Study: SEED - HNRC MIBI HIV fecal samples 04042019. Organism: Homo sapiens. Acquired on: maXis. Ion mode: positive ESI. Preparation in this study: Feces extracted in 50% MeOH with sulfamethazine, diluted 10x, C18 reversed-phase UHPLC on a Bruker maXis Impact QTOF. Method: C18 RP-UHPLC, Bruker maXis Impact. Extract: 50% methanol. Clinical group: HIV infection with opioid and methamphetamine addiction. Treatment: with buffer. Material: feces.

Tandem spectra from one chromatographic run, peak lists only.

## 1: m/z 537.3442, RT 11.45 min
281.2968;2
282.2827;18
283.2851;3
299.3082;3
300.3137;1
425.2188;1
535.3239;1
537.3438;100

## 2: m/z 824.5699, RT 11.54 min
218.9203;4
277.2197;3
625.3999;3
669.4216;3
757.4617;3
801.5031;3
822.0856;3
822.6458;5
824.5676;100

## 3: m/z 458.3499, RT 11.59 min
90.9789;3
123.1053;1
158.9663;2
303.1707;1
456.2892;1
456.7745;1
458.3480;100

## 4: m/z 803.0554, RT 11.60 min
89.0627;3
226.9529;3
419.2497;3
451.2288;3
626.3895;2
669.4203;4
731.5755;3
732.5630;2
757.4753;3
758.4824;3
801.5059;54
803.0526;100

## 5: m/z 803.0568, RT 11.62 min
226.9551;5
233.1917;5
277.2232;4
419.2568;4
669.4211;6
757.4708;4
801.4995;80
803.0550;100

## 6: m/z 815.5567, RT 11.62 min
216.9219;3
233.1927;3
277.2200;6
278.2215;2
451.2303;3
625.3898;4
669.4262;4
713.4434;3
757.4901;4
780.5419;8
781.0382;2
781.5378;2
801.5002;3
813.5540;3
815.5585;100

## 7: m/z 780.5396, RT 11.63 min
226.9564;3
277.2167;3
407.1997;2
419.2554;2
451.2231;2
581.3706;2
625.3850;3
643.5332;2
669.4199;3
670.4255;2
713.4402;7
714.4554;3
715.4688;2
757.4702;2
778.5511;2
780.5387;100

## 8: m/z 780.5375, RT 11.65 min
226.9548;2
233.1888;2
419.2638;2
581.3691;2
625.3865;2
669.4235;4
713.4497;5
714.4663;1
757.4892;4
780.5396;100

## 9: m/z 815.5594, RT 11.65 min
277.2220;4
278.2247;3
495.2645;4
625.4013;3
713.4496;6
757.4784;4
758.4841;3
780.5332;9
781.0376;10
781.5681;4
812.6834;3
815.5604;100

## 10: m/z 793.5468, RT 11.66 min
226.9563;4
234.1970;3
669.4302;2
713.4429;6
714.4636;3
758.4806;3
791.0635;2
791.5902;2
793.5470;100

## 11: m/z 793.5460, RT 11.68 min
233.1862;2
451.2420;2
625.3912;3
669.4411;2
713.4515;9
714.4459;4
715.4459;2
757.4867;3
758.5208;4
759.0358;3
759.5233;2
791.5840;2
793.5478;100

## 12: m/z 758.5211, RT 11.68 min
226.9550;2
277.2175;2
407.2036;3
625.3964;4
669.4195;6
713.4439;4
755.6256;2
758.5256;100

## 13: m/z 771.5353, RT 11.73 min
147.0854;1
158.9672;2
226.9528;3
233.1948;2
234.1991;2
277.2200;3
537.3480;1
581.3729;2
625.3992;2
669.4182;2
713.4494;3
714.4434;2
736.5158;2
737.0229;3
757.4678;3
771.5355;100

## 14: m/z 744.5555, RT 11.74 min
226.9537;2
460.2825;21
461.2890;6
744.5547;100

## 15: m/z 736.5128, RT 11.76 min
216.9277;1
226.9494;2
233.1904;3
304.1933;1
363.1804;2
407.2033;1
474.3426;2
537.3423;1
581.3710;2
625.3961;3
669.4161;6
670.4250;3
713.4449;1
734.0426;1
736.5119;100

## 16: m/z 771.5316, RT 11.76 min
226.9516;3
233.1922;3
277.2231;2
544.8233;2
581.3610;3
625.3995;3
669.4206;2
713.4336;3
714.4674;2
736.5069;6
737.0140;4
757.4648;3
769.5560;2
771.5356;100

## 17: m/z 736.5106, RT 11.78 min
226.9552;2
233.1909;3
277.2171;3
321.2435;1
361.2408;1
451.2400;1
474.3388;2
537.3536;1
581.3666;1
582.3668;2
625.3963;4
669.4310;4
670.4127;2
713.4424;3
733.5742;1
736.5126;100

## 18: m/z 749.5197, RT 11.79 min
158.9678;2
226.9484;1
233.1902;1
277.2160;2
407.2004;2
461.2856;1
462.2901;1
537.3464;1
581.3696;3
625.3964;5
669.4208;7
670.4132;2
680.4537;1
713.4495;2
714.4987;2
746.5612;6
749.5203;100

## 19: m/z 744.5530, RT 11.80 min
133.0887;5
226.9543;4
233.1915;7
451.2244;5
460.2843;15
461.2847;9
537.3480;8
581.3680;4
625.3962;5
626.3961;4
669.4190;11
713.4449;4
714.4712;4
714.9928;4
744.5531;100

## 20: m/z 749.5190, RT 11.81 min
233.1921;4
277.2195;3
451.2319;4
461.2805;2
462.2901;2
493.3283;1
537.3420;2
581.3752;3
625.3883;3
669.4205;7
670.4388;2
713.4509;2
714.5068;3
714.9995;2
715.7213;2
746.5650;5
747.5616;2
749.5226;100

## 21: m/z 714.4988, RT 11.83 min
121.0682;1
233.1913;3
277.2176;4
407.2025;2
451.2274;2
474.3690;1
493.3186;1
537.3442;2
581.3724;3
582.3753;2
625.3954;3
626.3867;2
645.0208;1
669.4208;4
670.4269;3
714.4984;100

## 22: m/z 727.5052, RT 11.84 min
226.9540;2
233.1953;3
254.2130;2
581.3724;4
582.3729;2
625.3922;4
669.4291;4
685.4382;6
686.4446;4
692.4825;2
727.5057;100

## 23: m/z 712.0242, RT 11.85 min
89.0602;31
158.9635;31
216.9219;29
277.2195;43
278.2268;29
451.2359;53
474.3358;33
493.3147;47
537.3391;39
581.3626;38
625.3986;100
669.4155;37
670.4267;30
709.5887;29

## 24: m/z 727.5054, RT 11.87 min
226.9536;1
233.1859;2
277.2163;2
301.2131;4
403.2639;5
404.2650;2
407.2062;1
537.3467;1
581.3696;2
625.3935;3
626.3911;2
669.4185;2
685.4372;2
686.4246;2
713.4491;2
727.5061;100

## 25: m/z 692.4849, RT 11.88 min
233.1932;3
277.2206;2
407.2052;2
463.3588;2
537.3505;2
538.3520;4
581.3714;4
625.3922;10
626.3906;4
661.9651;2
670.4174;2
692.4853;100

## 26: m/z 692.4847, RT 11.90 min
158.9679;2
233.1937;2
493.3169;4
494.3166;2
537.3294;2
538.3508;2
581.3728;5
625.3938;9
626.3870;2
636.4230;2
669.4175;2
692.4841;100

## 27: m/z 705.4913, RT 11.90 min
233.1940;2
277.2167;5
301.2145;3
355.0775;5
403.2625;3
537.3656;2
581.3740;7
582.3752;3
625.3931;15
626.3986;3
659.4982;3
660.4969;2
705.4933;100

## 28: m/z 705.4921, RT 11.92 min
64.9798;2
233.1903;4
234.1986;2
301.2133;4
403.2576;3
479.3629;3
537.3392;5
581.3681;3
625.4037;5
626.3979;4
659.4993;2
669.4239;3
705.4910;100

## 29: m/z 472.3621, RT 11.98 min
471.3316;6
472.3637;100

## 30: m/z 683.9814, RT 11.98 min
158.9663;6
226.9553;4
327.2310;6
403.2674;6
581.3692;6
625.3967;11
683.9794;100

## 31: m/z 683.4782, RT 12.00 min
158.9635;4
304.7050;3
327.2249;3
403.2559;4
407.2022;3
537.3461;5
581.3602;5
625.3929;5
626.3965;4
681.5550;3
683.4817;100

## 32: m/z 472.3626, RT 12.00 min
184.8882;4
472.3634;100
